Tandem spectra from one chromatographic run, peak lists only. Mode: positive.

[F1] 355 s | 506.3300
320.1100 ... 57
375.1658 ... 102
376.1753 ... 625
377.1780 ... 802
431.2258 ... 41
432.2375 ... 309
433.2408 ... 999
489.3029 ... 595

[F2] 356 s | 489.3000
114.0658 ... 43
133.0859 ... 122
165.0904 ... 49
233.1897 ... 43
277.2153 ... 51
278.2192 ... 73
319.1085 ... 52
320.1122 ... 127
321.1154 ... 139
360.2109 ... 86
375.1695 ... 127
376.1748 ... 618
377.1778 ... 999
432.2291 ... 45
433.2411 ... 182

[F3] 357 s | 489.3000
376.2346 ... 81
377.1850 ... 119
431.4043 ... 64
432.2840 ... 476
433.2212 ... 999
471.3333 ... 222
472.3085 ... 228

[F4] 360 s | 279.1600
123.0919 ... 62
133.1437 ... 72
135.0939 ... 70
137.0683 ... 76
141.1783 ... 103
149.0398 ... 313
151.1998 ... 76
153.1123 ... 106
163.2086 ... 56
167.1222 ... 92
177.1918 ... 58
181.0996 ... 69
195.1761 ... 75
205.0602 ... 999
219.1344 ... 90
243.2176 ... 280
261.2258 ... 919
262.1879 ... 87

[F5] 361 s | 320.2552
263.0467 ... 102
264.0501 ... 129
320.2558 ... 999

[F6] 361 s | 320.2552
263.0395 ... 999
264.0591 ... 961
301.3164 ... 71
302.3217 ... 144

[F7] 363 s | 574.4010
255.9734 ... 83
291.0393 ... 91
481.3990 ... 999
482.1710 ... 89
487.3874 ... 459
488.3087 ... 844
497.2545 ... 414
503.4266 ... 90
514.5425 ... 56
517.5085 ... 56
533.1110 ... 48
539.1782 ... 84
542.3447 ... 70
555.4120 ... 76
556.4412 ... 248
557.3640 ... 330
565.4073 ... 152
568.4435 ... 64

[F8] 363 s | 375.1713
263.0472 ... 575
264.0507 ... 51
319.1098 ... 999
320.1136 ... 125
375.1727 ... 651

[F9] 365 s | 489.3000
226.1532 ... 60
263.0370 ... 158
278.2173 ... 67
319.1051 ... 88
321.1132 ... 83
360.2075 ... 96
375.1501 ... 111
376.1758 ... 486
377.1780 ... 999
433.2400 ... 211
468.3618 ... 67

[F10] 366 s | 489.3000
376.1917 ... 75
377.1370 ... 107
431.3563 ... 49
432.2907 ... 392
433.2171 ... 999
471.3425 ... 160
472.3165 ... 266

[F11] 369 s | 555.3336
269.2767 ... 49
316.0348 ... 85
323.2099 ... 64
421.9591 ... 82
467.4418 ... 40
482.9180 ... 283
486.1852 ... 45
487.3405 ... 168
488.2767 ... 999
495.2259 ... 165
499.2396 ... 92
513.3690 ... 48
523.3677 ... 65
525.8586 ... 115
537.5200 ... 248
538.3824 ... 79
546.4811 ... 109
547.2772 ... 45

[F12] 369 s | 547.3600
479.1775 ... 453
485.1910 ... 53
487.2983 ... 999
488.3365 ... 269
491.1948 ... 118
503.3228 ... 63
512.1638 ... 48
515.2446 ... 165
529.2581 ... 532
530.3766 ... 657
538.2013 ... 92
538.9733 ... 64

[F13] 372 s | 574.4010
445.3064 ... 197
468.3580 ... 162
473.3599 ... 168
475.7979 ... 141
481.4320 ... 373
487.3913 ... 169
488.4165 ... 499
496.9131 ... 201
514.0386 ... 207
515.1636 ... 523
516.3055 ... 359
530.3713 ... 160
538.3295 ... 191
555.9890 ... 915
556.6132 ... 182
557.3430 ... 999
561.3745 ... 528
565.4619 ... 209

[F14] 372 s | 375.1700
263.0466 ... 252
319.1091 ... 971
375.1719 ... 999

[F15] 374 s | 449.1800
147.0251 ... 85
242.9968 ... 999
393.1226 ... 110
417.1151 ... 266

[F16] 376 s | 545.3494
345.1678 ... 363
385.0941 ... 325
405.6736 ... 331
457.9305 ... 273
458.9278 ... 206
467.1126 ... 175
482.8394 ... 208
485.3436 ... 795
486.2277 ... 546
487.3072 ... 819
488.4922 ... 240
489.3452 ... 487
501.0612 ... 196
509.2669 ... 456
526.6422 ... 379
527.4079 ... 630
528.4439 ... 999
537.0374 ... 349

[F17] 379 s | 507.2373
369.2914 ... 122
387.1588 ... 143
400.0465 ... 481
400.9660 ... 134
408.4091 ... 142
414.8091 ... 780
421.2285 ... 153
447.0361 ... 629
448.0561 ... 158
449.2928 ... 579
465.4958 ... 163
471.3369 ... 143
475.4467 ... 134
477.1545 ... 155
488.6652 ... 193
489.2967 ... 292
490.3338 ... 322
507.2299 ... 999

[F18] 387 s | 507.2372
400.1965 ... 43
406.3116 ... 56
422.0898 ... 53
425.2821 ... 49
447.1205 ... 182
449.3199 ... 165
477.4676 ... 51
489.4256 ... 83
490.2163 ... 99
498.9124 ... 999

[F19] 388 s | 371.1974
83.0605 ... 76
159.0175 ... 499
165.0444 ... 74
211.0224 ... 64
215.0484 ... 999
315.1549 ... 61

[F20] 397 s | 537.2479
256.0599 ... 53
281.3006 ... 80
282.1334 ... 73
433.4272 ... 164
437.0315 ... 468
437.7590 ... 63
452.2227 ... 72
477.1009 ... 416
478.1704 ... 110
479.1600 ... 999
493.2479 ... 96
501.0465 ... 89
504.2199 ... 173
505.3633 ... 73
519.2166 ... 395
520.1927 ... 514
528.3217 ... 585
532.0596 ... 60

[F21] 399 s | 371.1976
83.0870 ... 69
159.0453 ... 503
165.0086 ... 74
211.0573 ... 90
215.0586 ... 999
315.1797 ... 52
353.3586 ... 67

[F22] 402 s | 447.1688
129.0401 ... 211
131.0674 ... 202
191.0908 ... 119
192.0941 ... 174
209.1463 ... 549
210.1255 ... 241
223.0835 ... 232
259.0112 ... 378
272.2579 ... 173
279.0881 ... 270
280.1112 ... 181
335.0941 ... 506
336.1692 ... 774
391.1209 ... 999
392.1445 ... 720
429.3855 ... 260
430.4875 ... 581
431.5215 ... 550

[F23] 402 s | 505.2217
445.3079 ... 51
447.2102 ... 47
469.1716 ... 47
487.2225 ... 551
488.2715 ... 999

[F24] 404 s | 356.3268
118.0713 ... 301
132.1367 ... 130
146.0090 ... 109
227.1328 ... 148
264.3011 ... 43
296.2234 ... 43
310.2908 ... 247
320.2821 ... 999
338.2374 ... 530
339.1700 ... 184

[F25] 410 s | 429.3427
191.1022 ... 45
371.2328 ... 999
401.4228 ... 139
411.3163 ... 89
429.3477 ... 81

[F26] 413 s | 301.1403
161.0673 ... 50
173.1474 ... 82
203.1313 ... 57
215.0710 ... 73
217.0578 ... 55
227.1889 ... 87
231.1714 ... 121
240.1721 ... 249
241.1142 ... 116
243.0880 ... 65
245.2125 ... 113
255.2421 ... 185
257.1453 ... 70
259.1257 ... 239
265.1732 ... 83
273.3159 ... 328
283.1961 ... 999
284.1651 ... 54

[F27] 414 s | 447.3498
129.0815 ... 308
131.0311 ... 340
148.0708 ... 87
163.1439 ... 67
191.1164 ... 212
192.1261 ... 267
193.1198 ... 67
209.1317 ... 999
210.1127 ... 413
400.3693 ... 48
401.3905 ... 135
402.3724 ... 106
428.3286 ... 123
429.4084 ... 425
430.4964 ... 801
431.4980 ... 824

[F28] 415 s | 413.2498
129.0247 ... 126
130.0139 ... 196
147.0088 ... 56
184.9907 ... 999
251.1858 ... 59
395.2448 ... 244
396.2568 ... 376

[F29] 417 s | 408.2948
107.0069 ... 103
145.0391 ... 75
163.0357 ... 93
180.0964 ... 886
348.3033 ... 55
355.3018 ... 111
372.2551 ... 47
373.2256 ... 736
389.4221 ... 99
391.2773 ... 999
408.2955 ... 94

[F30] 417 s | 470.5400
170.0648 ... 18
232.1104 ... 19
452.5016 ... 6
453.5118 ... 23
470.5382 ... 999

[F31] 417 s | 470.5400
170.1802 ... 42
232.1028 ... 45
370.8006 ... 106
410.2198 ... 71
451.3556 ... 41
452.5227 ... 271
453.4211 ... 999
454.4845 ... 147
461.7689 ... 70

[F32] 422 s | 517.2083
311.0372 ... 999
377.0540 ... 140
433.1612 ... 58
485.2065 ... 89
499.1675 ... 132
500.3160 ... 89

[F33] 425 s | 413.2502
129.0650 ... 336
130.0056 ... 429
147.0390 ... 128
185.0241 ... 96
267.2722 ... 73
395.3655 ... 509
396.3231 ... 999

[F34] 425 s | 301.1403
163.2017 ... 37
167.0908 ... 272
213.2033 ... 39
215.2192 ... 47
225.2591 ... 55
228.2291 ... 131
231.1186 ... 95
240.2569 ... 185
241.2359 ... 166
243.2668 ... 57
245.1558 ... 122
255.2159 ... 213
257.2909 ... 49
259.2274 ... 145
265.1910 ... 45
273.2388 ... 173
283.2267 ... 798
301.1431 ... 999

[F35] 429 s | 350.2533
115.0936 ... 152
133.1042 ... 61
143.0886 ... 154
171.1198 ... 999
218.1569 ... 81
350.2542 ... 96

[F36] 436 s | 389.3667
132.1211 ... 33
133.1273 ... 651
162.1428 ... 373
179.1693 ... 330
298.3044 ... 30
325.3151 ... 48
343.3257 ... 32
371.3579 ... 29
372.3414 ... 94
389.3676 ... 999

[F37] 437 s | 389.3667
133.1146 ... 813
162.1498 ... 152
179.1521 ... 157
298.3117 ... 100
325.3102 ... 219
342.3903 ... 59
343.3500 ... 999
371.3479 ... 580
372.3373 ... 488

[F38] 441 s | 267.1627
97.1284 ... 101
123.1259 ... 142
129.1287 ... 84
165.1183 ... 151
169.1430 ... 297
176.1742 ... 70
177.0849 ... 163
183.1456 ... 364
185.1864 ... 76
193.0784 ... 75
197.2136 ... 408
209.1466 ... 85
211.1524 ... 425
225.1598 ... 338
231.2233 ... 154
235.1445 ... 159
249.2150 ... 999
250.2520 ... 116

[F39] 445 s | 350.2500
143.0539 ... 67
144.0900 ... 53
171.0927 ... 999
218.0939 ... 889

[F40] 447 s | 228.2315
81.0854 ... 25
88.0522 ... 475
97.1285 ... 38
100.1348 ... 45
102.0456 ... 361
116.1013 ... 152
130.1285 ... 93
149.1468 ... 45
153.1262 ... 20
158.1217 ... 52
170.0391 ... 32
175.1682 ... 215
192.1446 ... 25
193.2337 ... 360
210.1706 ... 156
211.2018 ... 483
228.2295 ... 999

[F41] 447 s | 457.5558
110.0712 ... 279
111.0774 ... 414
157.0830 ... 851
457.5572 ... 999

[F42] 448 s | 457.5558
110.0327 ... 158
111.0451 ... 180
157.0410 ... 355
438.5198 ... 189
439.4868 ... 999

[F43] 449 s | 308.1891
102.0785 ... 132
129.0298 ... 517
168.2017 ... 43
171.0944 ... 610
176.0905 ... 999
218.1383 ... 715
267.1695 ... 571
272.2494 ... 66
273.3170 ... 98
285.2111 ... 91
289.2665 ... 70
290.2551 ... 704
291.1725 ... 188

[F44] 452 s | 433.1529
215.1413 ... 145
223.0423 ... 116
244.9900 ... 141
271.1923 ... 67
279.0920 ... 334
320.9821 ... 363
335.1359 ... 382
377.0562 ... 999

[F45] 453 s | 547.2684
237.2090 ... 49
319.0750 ... 75
433.0332 ... 49
457.2360 ... 84
487.0756 ... 195
488.1990 ... 44
489.2437 ... 151
491.1700 ... 999
511.3861 ... 47
515.3430 ... 73
528.3096 ... 90
529.3102 ... 686
530.3016 ... 665
538.0903 ... 85

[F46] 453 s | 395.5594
94.0798 ... 41
95.0860 ... 999

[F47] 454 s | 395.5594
95.0679 ... 999
96.0885 ... 109

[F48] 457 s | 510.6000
133.0840 ... 55
134.0903 ... 42
162.1105 ... 94
163.1167 ... 472
164.1229 ... 266
191.0895 ... 358
192.0956 ... 826
193.1017 ... 288
209.1224 ... 44
210.1285 ... 999
211.1331 ... 41
510.6019 ... 57

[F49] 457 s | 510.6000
162.1126 ... 40
163.1226 ... 134
191.0613 ... 164
192.0829 ... 380
193.0708 ... 140
209.1813 ... 63
210.0732 ... 999
211.0647 ... 65
464.5633 ... 361
490.6508 ... 42
491.5896 ... 422
492.5294 ... 587

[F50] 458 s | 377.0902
195.1764 ... 116
215.1868 ... 73
223.1248 ... 77
279.0829 ... 398
316.2488 ... 61
321.0182 ... 999
346.3094 ... 45
359.2801 ... 70

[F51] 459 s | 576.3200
207.1076 ... 74
221.1815 ... 104
250.9015 ... 158
349.0918 ... 999
490.8235 ... 156
513.1517 ... 111
516.2888 ... 199
517.3558 ... 237
518.3965 ... 385
519.3740 ... 108
520.2847 ... 100
531.3662 ... 80
532.7183 ... 85
540.4131 ... 106
544.4376 ... 173
557.6061 ... 270
558.5087 ... 558
559.4172 ... 471

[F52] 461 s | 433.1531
215.1043 ... 132
223.0174 ... 86
244.9554 ... 119
271.1556 ... 73
279.0778 ... 290
320.9839 ... 287
335.1335 ... 539
377.0355 ... 999

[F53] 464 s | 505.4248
206.1687 ... 82
447.2784 ... 999
487.5296 ... 134
488.3441 ... 101

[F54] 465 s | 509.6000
133.0839 ... 79
162.1105 ... 299
163.1168 ... 595
164.1230 ... 216
190.0835 ... 91
191.0896 ... 840
192.0957 ... 999
193.1018 ... 227
209.1223 ... 437
210.1286 ... 497
321.0289 ... 49

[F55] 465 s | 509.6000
162.1073 ... 104
163.1015 ... 131
190.0500 ... 49
191.0953 ... 366
192.0907 ... 433
193.0806 ... 109
209.0816 ... 699
210.1003 ... 789
453.1476 ... 67
491.5922 ... 999

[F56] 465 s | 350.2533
115.0936 ... 157
133.1043 ... 62
143.0886 ... 160
171.1198 ... 999
218.1569 ... 81
350.2535 ... 93

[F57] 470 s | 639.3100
393.0862 ... 48
394.0894 ... 84
395.0912 ... 66
526.1835 ... 162
527.1860 ... 300
582.2454 ... 268
583.2482 ... 999
639.3112 ... 147

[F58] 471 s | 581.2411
147.1172 ... 67
239.0472 ... 73
295.1098 ... 37
337.0242 ... 374
338.0275 ... 38
393.0870 ... 539
394.0901 ... 78
469.1187 ... 213
470.1218 ... 47
525.1813 ... 889
526.1846 ... 225
581.2437 ... 999

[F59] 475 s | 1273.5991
525.1747 ... 131
581.2382 ... 403
637.3105 ... 999

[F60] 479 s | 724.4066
560.7601 ... 100
598.3014 ... 94
622.4680 ... 126
637.4129 ... 334
638.4312 ... 999
654.6058 ... 63
660.2748 ... 88
665.6093 ... 129
666.4469 ... 149
675.4594 ... 88
686.0641 ... 129
690.6063 ... 176
692.5626 ... 179
693.4655 ... 68
694.7296 ... 130
702.6852 ... 204
706.6852 ... 296
707.6931 ... 175

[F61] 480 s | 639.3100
393.0862 ... 50
394.0892 ... 86
395.0912 ... 65
526.1838 ... 147
527.1857 ... 312
582.2453 ... 235
583.2484 ... 999
639.3115 ... 154

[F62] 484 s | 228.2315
82.0370 ... 40
97.0462 ... 167
100.0072 ... 191
111.0569 ... 305
116.9332 ... 133
123.0044 ... 56
144.1730 ... 176
155.1314 ... 51
158.1768 ... 52
175.2103 ... 665
181.1736 ... 175
186.9130 ... 124
193.1786 ... 999
210.2681 ... 240
211.2581 ... 491

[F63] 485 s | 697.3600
625.9611 ... 102
637.2767 ... 999
638.2150 ... 224
639.4089 ... 125
659.1842 ... 276
660.3096 ... 70
679.2717 ... 43
688.8657 ... 41

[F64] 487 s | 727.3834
313.1194 ... 73
369.1819 ... 393
557.2061 ... 200
558.2075 ... 41
613.2681 ... 723
614.2723 ... 149
669.3307 ... 999
670.3358 ... 214
727.3866 ... 56

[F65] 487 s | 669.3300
181.0263 ... 186
245.0942 ... 79
283.1098 ... 119
313.1204 ... 301
369.1830 ... 999
370.1863 ... 122
557.2077 ... 512
558.2102 ... 95
613.2699 ... 887
614.2737 ... 190
669.3325 ... 396

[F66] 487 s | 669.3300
369.2413 ... 104
557.2622 ... 110
613.3331 ... 999

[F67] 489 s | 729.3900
92.8789 ... 43
99.0293 ... 43
146.0657 ... 41
181.0266 ... 47
313.1178 ... 50
369.1820 ... 271
370.1865 ... 275
371.1850 ... 90
557.1949 ... 122
558.2108 ... 210
559.2074 ... 89
613.2697 ... 260
614.2720 ... 769
615.2745 ... 354
669.3295 ... 111
670.3346 ... 999
671.3378 ... 707

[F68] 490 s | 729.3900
669.4301 ... 151
670.3969 ... 999
671.3739 ... 203

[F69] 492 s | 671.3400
181.0262 ... 250
182.0297 ... 61
245.0940 ... 83
283.1095 ... 106
284.1129 ... 89
313.1201 ... 264
314.1238 ... 238
315.1260 ... 73
369.1828 ... 691
370.1862 ... 940
371.1885 ... 351
557.2075 ... 149
558.2101 ... 577
559.2123 ... 352
613.2677 ... 113
614.2726 ... 999
615.2760 ... 774
671.3392 ... 434

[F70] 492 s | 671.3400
369.1961 ... 45
370.1902 ... 59
558.2206 ... 64
613.6802 ... 274
614.3046 ... 999
615.0997 ... 281

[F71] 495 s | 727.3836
271.9669 ... 49
347.4219 ... 44
369.1822 ... 384
431.0916 ... 47
479.1537 ... 52
556.7388 ... 61
557.2009 ... 197
613.2679 ... 889
669.3307 ... 999

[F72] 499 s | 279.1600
123.0845 ... 358
135.1385 ... 395
151.0358 ... 138
163.0821 ... 202
165.0943 ... 148
179.0250 ... 175
245.2640 ... 610
263.2853 ... 999

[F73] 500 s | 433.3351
162.1107 ... 185
163.0952 ... 41
163.1169 ... 650
164.1009 ... 44
191.1119 ... 95
192.0959 ... 41
204.0991 ... 54
205.1054 ... 999
206.1114 ... 961
223.1382 ... 649
372.3095 ... 60
373.3152 ... 241
415.3291 ... 41

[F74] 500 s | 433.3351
205.1260 ... 142
206.1204 ... 121
223.1447 ... 999
372.2775 ... 57
373.3003 ... 155
400.3762 ... 207
401.2894 ... 579
414.3441 ... 89
415.3334 ... 148

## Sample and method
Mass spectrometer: LTQ Velos ETD
This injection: run type: pooled QC; method: lipidomics LC-MS/MS positive mode
Title: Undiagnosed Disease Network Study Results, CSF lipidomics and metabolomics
